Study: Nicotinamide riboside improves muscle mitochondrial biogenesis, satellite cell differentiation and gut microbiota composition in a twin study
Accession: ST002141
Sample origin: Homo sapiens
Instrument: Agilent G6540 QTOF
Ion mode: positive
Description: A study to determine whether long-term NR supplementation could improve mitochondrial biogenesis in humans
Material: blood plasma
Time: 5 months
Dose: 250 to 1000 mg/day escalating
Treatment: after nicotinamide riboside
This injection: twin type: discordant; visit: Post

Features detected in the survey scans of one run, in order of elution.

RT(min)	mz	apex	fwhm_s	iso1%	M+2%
4.56	158.068	1.7e3	15	-	-
4.56	351.334	4.6e2	8	-	-
4.57	266.222	4.8e2	3	-	-
4.58	212.144	8.6e2	36	-	-
4.58	208.135	6.4e2	10	-	-
4.58	223.155	5.4e2	4	-	-
4.58	538.538	4.1e2	18	-	-
4.59	227.174	9.9e2	12	-	-
4.59	644.493	5.3e2	5	41	-
4.60	243.287	7.6e2	15	-	-
4.60	171.150	7.2e2	6	-	-
4.60	272.233	6.3e2	7	-	-
4.60	311.315	5.5e2	8	-	-
4.60	243.206	4.9e2	6	-	-
4.60	288.228	4.1e2	6	-	-
4.61	196.023	5.5e2	6	-	-
4.61	89.059	4.0e2	10	-	-
4.62	336.317	6.2e2	6	-	-
4.62	358.093	6.0e2	12	-	-
4.62	195.184	5.2e2	18	-	-
4.62	59.061	4.7e2	7	-	-
4.62	153.101	4.1e2	5	-	-
4.62	351.329	4.0e2	7	-	-
4.62	127.086	3.9e2	3	-	-
4.63	222.113	7.9e2	7	-	-
4.63	210.160	5.6e2	13	-	-
4.63	242.222	5.4e2	23	-	-
4.63	109.076	5.4e2	16	-	-
4.63	708.499	4.4e2	7	-	-
4.64	105.954	1.1e3	10	-	-
4.64	114.055	8.9e2	5	-	-
4.64	541.451	4.2e2	12	-	-
4.66	224.129	1.3e3	20	-	-
4.66	180.049	5.5e2	12	-	-
4.66	428.336	4.4e2	2	-	-
4.67	103.955	1.6e3	18	-	-
4.67	241.155	9.5e2	6	-	-
4.67	80.947	8.3e2	5	-	-
4.67	208.132	5.3e2	4	-	-
4.67	322.285	4.9e2	6	-	-
4.68	413.268	6.9e2	2	-	-
4.68	193.141	5.5e2	11	-	-
4.69	450.318	4.2e2	6	-	-
4.70	1587.702	7.9e2	7	-	-
4.71	457.350	7.7e2	11	-	-
4.71	1009.308	5.9e2	8	-	-
4.72	132.003	2.2e3	6	-	-
4.72	304.101	1.4e3	4	-	-
4.72	443.333	1.3e3	9	-	-
4.72	940.818	1.2e3	9	-	-
4.72	65.606	5.2e2	7	-	-
4.72	54.923	5.0e2	6	-	-
4.72	736.856	4.9e2	9	-	-
4.72	1180.773	4.3e2	10	-	-
4.72	668.865	4.2e2	4	-	-
4.72	575.410	4.0e2	5	-	-
4.73	531.386	6.0e2	4	-	-
4.73	1485.217	4.5e2	8	-	-
4.73	473.343	4.4e2	10	-	-
4.73	501.375	4.2e2	6	-	-
4.73	517.370	4.1e2	4	-	-
4.74	1348.740	9.9e2	9	45	-
4.74	1145.277	7.0e2	9	-	-
4.74	92.980	6.2e2	6	-	-
4.74	941.315	5.3e2	5	-	-
4.74	568.890	4.5e2	7	-	-
4.74	908.824	4.3e2	10	-	-
4.75	91.980	9.9e2	7	-	-
4.75	487.360	9.8e2	9	-	-
4.75	159.968	9.2e2	5	-	-
4.75	635.876	8.8e2	9	-	-
4.75	1111.286	6.0e2	9	164	-
4.75	1485.718	3.9e2	4	-	-
4.76	140.068	1.6e3	6	-	-
4.76	1212.767	1.2e3	9	-	-
4.76	1416.726	1.1e3	9	-	-
4.76	429.317	6.4e2	10	-	-
4.76	1451.222	5.7e2	7	-	-
4.76	1179.273	4.9e2	9	-	-
4.76	1044.802	4.9e2	10	-	-
4.76	975.311	4.7e2	5	-	-
4.76	1315.245	4.7e2	8	-	-
4.76	1587.196	4.6e2	9	-	-
4.77	399.307	1.5e3	7	-	-
4.77	1008.805	1.4e3	9	-	-
4.77	804.843	1.0e3	8	-	-
4.77	369.295	6.5e2	6	-	-
4.77	1281.251	5.1e2	8	-	-
4.78	1586.693	2.0e3	9	-	-
4.78	1144.779	1.1e3	9	22	-
4.78	567.891	9.5e2	9	-	-
4.78	907.826	9.1e2	10	-	-
4.78	1349.239	6.9e2	8	-	-
4.78	385.291	5.3e2	8	-	-
4.78	1553.203	5.2e2	6	-	-
4.78	839.331	4.2e2	4	-	-
4.79	1280.753	1.3e3	8	-	-
4.79	872.835	1.1e3	8	-	-
4.79	1552.701	1.0e3	8	-	-
4.79	1077.791	6.6e2	3	-	-
4.79	1213.267	6.0e2	8	-	-
4.79	341.268	5.3e2	6	-	-
4.79	907.328	4.4e2	5	-	-
4.80	1179.774	9.5e2	9	-	-
4.80	217.105	8.6e2	11	-	-
4.80	1417.232	7.3e2	8	-	-
4.80	1417.728	4.7e2	8	-	-
4.80	772.856	4.0e2	9	-	-
4.81	1315.751	9.0e2	9	-	-
4.81	1247.262	6.1e2	7	-	-
4.81	1043.295	5.7e2	8	166	-
4.81	336.312	4.4e2	4	-	-
4.81	685.435	4.4e2	7	-	-
4.82	614.483	1.0e3	31	-	-
4.82	230.159	8.1e2	4	-	-
4.82	355.282	7.9e2	12	-	-
4.82	273.165	4.8e2	6	-	-
4.82	1304.712	4.6e2	3	-	-
4.82	976.810	4.1e2	8	-	-
4.82	1105.764	4.0e2	4	-	-
4.82	158.154	3.8e2	4	-	-
4.83	644.490	4.6e2	13	-	-
4.83	1508.675	4.0e2	5	-	-
4.83	1288.733	4.0e2	4	-	-
4.84	173.078	1.4e3	12	-	-
4.84	193.141	7.6e2	9	-	-
4.84	964.782	7.4e2	6	-	-
4.84	658.508	5.8e2	11	-	-
4.84	559.517	5.7e2	15	52	-
4.84	948.814	4.6e2	5	-	-
4.84	676.862	4.5e2	4	-	-
4.84	204.122	4.2e2	4	-	-
4.84	830.804	4.0e2	6	-	-
4.84	378.331	3.9e2	5	-	-
4.85	608.875	1.2e3	9	-	-
4.85	255.098	1.1e3	4	-	-
4.85	414.269	8.5e2	9	-	-
4.85	527.433	7.4e2	31	-	-
4.85	125.032	5.8e2	13	-	-
4.85	1372.694	5.4e2	3	-	-
4.85	333.301	5.4e2	12	-	-
4.85	1100.757	5.2e2	5	-	-
4.85	1576.659	5.0e2	4	-	-
4.85	395.353	4.7e2	8	-	-
4.85	880.831	4.4e2	4	-	-
4.85	208.136	4.1e2	4	-	-
4.85	1102.754	3.9e2	2	-	-
4.86	828.806	9.7e2	5	-	-
4.86	1032.772	7.8e2	7	-	-
4.86	212.141	7.5e2	9	-	-
4.86	540.889	7.3e2	10	-	-
4.86	1236.731	6.9e2	6	-	-
4.86	322.285	6.5e2	6	-	-
4.86	251.185	5.1e2	4	-	-
4.86	472.902	4.4e2	6	-	-
4.86	626.843	4.3e2	8	-	-
4.86	381.338	3.9e2	14	-	-
4.87	556.859	1.2e3	11	-	-
4.87	896.792	8.0e2	11	-	-
4.87	359.127	6.9e2	4	-	-
4.87	584.473	5.9e2	22	-	-
4.87	1168.745	5.8e2	9	-	-
4.87	199.129	5.1e2	5	-	-
4.87	898.793	4.2e2	2	-	-
4.88	526.431	1.8e3	152	-	-
4.88	350.325	9.2e2	9	-	-
4.88	615.486	4.7e2	8	-	-
4.88	136.112	4.2e2	8	-	-
4.89	194.021	1.9e3	2	-	-
4.89	133.032	1.8e3	2	-	-
4.89	533.957	1.2e3	2	-	-
4.89	104.053	1.2e3	2	-	-
4.89	380.337	1.0e3	10	-	-
4.89	329.998	1.0e3	3	-	-
4.89	465.970	9.2e2	2	-	-
4.89	397.982	8.3e2	2	-	-
4.89	152.054	7.9e2	3	-	-
4.89	669.931	7.4e2	2	-	-
4.89	156.042	4.6e2	9	-	-
4.90	624.845	1.1e3	10	-	-
4.90	760.822	9.6e2	11	-	-
4.90	571.461	6.4e2	16	-	-
4.90	378.320	4.9e2	6	-	-
4.90	195.185	3.9e2	7	-	-
4.91	103.955	1.4e3	14	-	-
4.91	142.097	6.3e2	6	-	-
4.91	265.116	5.4e2	5	-	-
4.91	114.055	5.2e2	7	-	-
4.91	663.457	5.0e2	13	-	-
4.91	744.849	4.5e2	10	-	-
4.92	144.102	1.6e3	13	-	-
4.92	273.168	4.8e2	13	-	-
4.92	363.309	4.5e2	9	-	-
4.93	482.405	2.1e3	128	42	-
4.93	250.178	1.2e3	20	-	-
4.93	352.896	9.0e2	12	-	-
4.93	143.117	7.4e2	7	-	-
4.93	923.014	5.8e2	27	-	-
4.93	203.064	5.5e2	9	-	-
4.93	116.071	5.4e2	7	-	-
4.93	196.145	4.4e2	5	-	-
4.93	242.926	4.3e2	4	-	-
4.93	354.894	4.0e2	10	-	-
4.93	1110.794	3.9e2	2	-	-
4.94	146.980	2.0e3	15	-	-
4.94	288.289	1.4e3	12	-	-
4.94	692.833	1.0e3	12	-	-
4.94	469.392	5.9e2	22	-	-
4.94	336.308	5.3e2	7	-	-
4.94	156.113	4.7e2	17	-	-
4.94	762.820	4.7e2	7	-	-
4.94	490.868	4.6e2	10	-	-
4.94	157.133	4.4e2	11	-	-
4.95	488.871	1.3e3	11	-	-
4.95	237.233	5.5e2	14	-	-
4.96	139.049	5.3e2	11	-	-
4.96	197.127	4.3e2	6	-	-
4.97	413.266	1.4e3	13	-	-
4.97	408.368	1.3e3	90	-	-
4.97	199.133	4.2e2	10	-	-
4.98	195.124	1.2e3	9	-	-
4.98	218.920	6.9e2	10	-	-
4.98	243.288	6.4e2	21	-	-
4.98	204.139	6.1e2	5	-	-
4.98	312.363	5.7e2	13	-	-
4.98	266.223	5.4e2	27	-	-
4.98	558.858	4.3e2	7	-	-
4.99	216.923	2.0e3	9	-	-
4.99	420.884	1.2e3	13	-	-
4.99	227.173	6.5e2	4	-	-
4.99	145.985	4.9e2	6	-	-
4.99	685.428	4.3e2	8	-	-
5.00	132.102	1.3e3	10	-	-
5.00	226.160	8.4e2	4	-	-
5.00	382.379	8.4e2	12	-	-
5.00	105.954	8.2e2	6	-	-
5.00	215.137	5.8e2	6	-	-
5.00	409.372	4.8e2	13	-	-
5.00	450.317	4.7e2	12	-	-
5.01	284.910	8.2e2	24	-	-
5.01	308.294	6.4e2	13	-	-
5.01	173.129	5.1e2	4	-	-
5.02	370.958	6.3e2	5	-	-
5.03	452.394	1.6e3	24	-	-
5.03	348.973	1.2e3	4	-	-
5.03	187.145	6.9e2	3	-	-
5.03	336.312	5.9e2	5	-	-
5.03	309.226	5.6e2	10	-	-
5.03	326.992	4.5e2	4	-	-
5.04	130.159	2.0e3	20	-	-
5.04	280.988	1.9e3	4	-	-
5.04	259.005	1.6e3	4	-	-
5.04	783.028	1.3e3	2	-	-
5.04	234.981	1.2e3	5	-	-
5.04	380.338	1.1e3	9	-	-
5.04	497.421	4.6e2	11	-	-
5.05	178.086	1.8e3	3	-	-
5.05	364.341	9.3e2	6	-	-
5.05	239.149	8.0e2	9	-	-
5.05	439.383	7.9e2	21	-	-
5.05	204.132	4.9e2	4	-	-
5.05	601.471	4.3e2	6	-	-
5.05	644.493	4.2e2	32	-	-
5.06	139.123	1.1e3	5	-	-
5.06	270.959	1.1e3	5	-	-
5.06	210.161	4.5e2	13	-	-
5.07	435.322	8.1e2	3	-	-
5.08	158.069	1.4e3	3	-	-
5.08	228.196	1.1e3	7	-	-
5.08	316.322	4.6e2	7	-	-
5.09	241.155	1.9e3	13	-	-
5.09	174.125	6.4e2	9	-	-
5.09	196.024	5.1e2	3	-	-
5.09	628.500	4.6e2	5	-	-
5.09	199.130	4.2e2	5	-	-
5.10	310.310	1.3e3	24	-	-
5.10	115.087	9.1e2	2	-	-
5.10	244.192	7.0e2	8	-	-
5.10	141.067	4.8e2	5	-	-
5.10	154.095	4.3e2	4	-	-
5.10	109.076	4.1e2	7	-	-
5.10	237.230	3.9e2	4	-	-
5.11	140.068	2.0e3	4	-	-
5.11	55.054	1.2e3	3	-	-
5.11	295.213	5.7e2	24	-	-
5.11	658.512	5.6e2	8	-	-
5.11	195.185	5.0e2	13	-	-
5.12	682.381	5.3e2	2	-	-
5.12	497.426	4.3e2	6	-	-
5.12	394.163	3.9e2	4	-	-
5.13	430.161	1.7e3	4	46	-
5.13	60.080	1.2e3	3	-	-
5.13	296.008	1.2e3	4	-	-
5.13	323.219	9.4e2	2	-	-
5.13	103.039	8.3e2	3	-	-
5.13	185.101	7.4e2	3	-	-
5.13	778.517	7.2e2	2	-	-
5.13	225.134	5.2e2	4	-	-
5.13	262.253	5.1e2	8	-	-
5.13	218.921	4.7e2	10	-	-
5.13	200.069	4.5e2	2	-	-
5.14	359.125	1.6e3	4	-	-
5.14	154.027	1.4e3	2	-	-
5.14	217.994	8.0e2	3	-	-
5.14	386.124	6.5e2	4	-	-
5.14	501.197	5.6e2	3	-	-
5.14	453.398	5.4e2	35	-	-
5.14	82.944	4.0e2	15	-	-
5.15	251.184	7.7e2	35	-	-
5.15	450.319	5.0e2	16	-	-
5.15	322.286	4.9e2	20	-	-
5.16	428.335	4.4e2	10	-	-
5.16	223.154	4.3e2	10	-	-
5.17	496.420	1.1e3	46	-	-
5.17	707.491	8.3e2	4	-	-
5.17	663.456	7.3e2	6	55	-
5.17	157.133	4.2e2	23	-	-
5.17	242.157	4.1e2	6	-	-
5.18	284.295	1.3e3	6	-	-
5.18	294.941	5.5e2	5	-	-
5.18	223.218	4.0e2	4	-	-
5.19	383.391	4.7e2	9	-	-
5.19	136.043	4.0e2	3	-	-
5.21	250.177	1.1e3	9	-	-
5.21	115.086	4.1e2	8	-	-
5.22	382.379	1.2e3	4	-	-
5.23	395.355	8.1e2	24	-	-
5.23	237.169	7.1e2	23	-	-
5.23	336.313	5.7e2	6	-	-
5.23	210.163	4.6e2	13	-	-
5.23	111.055	4.4e2	12	-	-
5.24	150.111	7.4e2	17	-	-
5.24	212.143	6.3e2	12	-	-
5.24	275.159	5.0e2	2	-	-
5.24	145.984	4.8e2	20	-	-
5.24	435.321	4.7e2	15	-	-
5.25	145.076	5.6e2	6	-	-
5.25	571.461	5.5e2	18	-	-
5.25	109.076	5.2e2	6	-	-
5.25	392.287	4.4e2	6	-	-
5.26	309.226	5.0e2	10	-	-
5.26	156.115	4.0e2	4	-	-
5.27	468.389	1.6e3	10	-	-
5.27	204.126	6.2e2	5	-	-
5.27	336.311	6.0e2	14	-	-
5.27	513.418	5.8e2	8	-	-
5.27	351.331	4.5e2	9	-	-
5.28	140.068	1.8e3	23	-	-
5.28	288.290	1.2e3	38	-	-
5.28	333.301	5.3e2	11	-	-
5.28	360.125	4.8e2	3	-	-
5.29	377.324	6.9e2	7	-	-
5.29	173.129	6.6e2	4	-	-
5.30	227.174	9.4e2	4	-	-
5.30	289.070	4.7e2	4	-	-
5.32	334.137	5.9e2	19	-	-
5.32	288.090	4.8e2	6	-	-
5.32	587.548	3.9e2	20	-	-
5.33	501.197	2.0e3	5	34	-
5.33	79.989	8.6e2	7	-	-
5.33	147.044	8.5e2	6	-	-
5.33	472.173	6.0e2	6	-	-
5.33	432.118	5.2e2	6	-	-
5.33	303.986	4.6e2	3	-	-
5.33	315.086	4.3e2	4	-	-
5.33	65.019	4.0e2	17	-	-
5.34	359.124	1.8e3	19	-	-
5.34	123.044	1.7e3	4	-	-
5.34	119.049	1.1e3	4	-	-
5.34	416.144	8.1e2	9	-	-
5.34	330.098	8.0e2	16	-	-
5.34	138.058	7.3e2	10	-	-
5.34	193.143	6.9e2	10	-	-
5.34	557.442	5.9e2	7	-	-
5.34	528.195	5.6e2	8	-	-
5.34	412.085	4.4e2	5	-	-
5.35	599.234	1.4e3	5	34	-
5.35	199.124	9.3e2	5	-	-
5.35	406.329	9.2e2	23	41	-
5.35	780.638	8.2e2	13	33	-
5.35	168.123	5.6e2	20	-	-
5.35	547.489	5.2e2	8	-	-
5.35	128.081	5.0e2	21	-	-
5.35	446.135	4.6e2	6	-	-
5.35	572.233	4.4e2	7	-	-
5.35	289.292	4.2e2	7	-	-
5.36	685.435	1.2e3	20	61	-
5.36	266.174	1.1e3	6	-	-
5.36	288.087	8.1e2	13	-	-
5.37	376.300	8.1e2	10	-	-
5.37	212.143	7.4e2	18	-	-
5.37	360.128	6.3e2	7	-	-
5.37	658.507	4.8e2	11	-	-
5.37	362.329	4.3e2	4	-	-
5.37	560.517	4.2e2	6	-	-
5.38	82.944	5.2e2	16	-	-
5.38	70.064	4.9e2	4	-	-
5.38	156.112	4.2e2	13	-	-
5.38	358.308	4.1e2	15	-	-
5.39	224.094	6.3e2	10	-	-
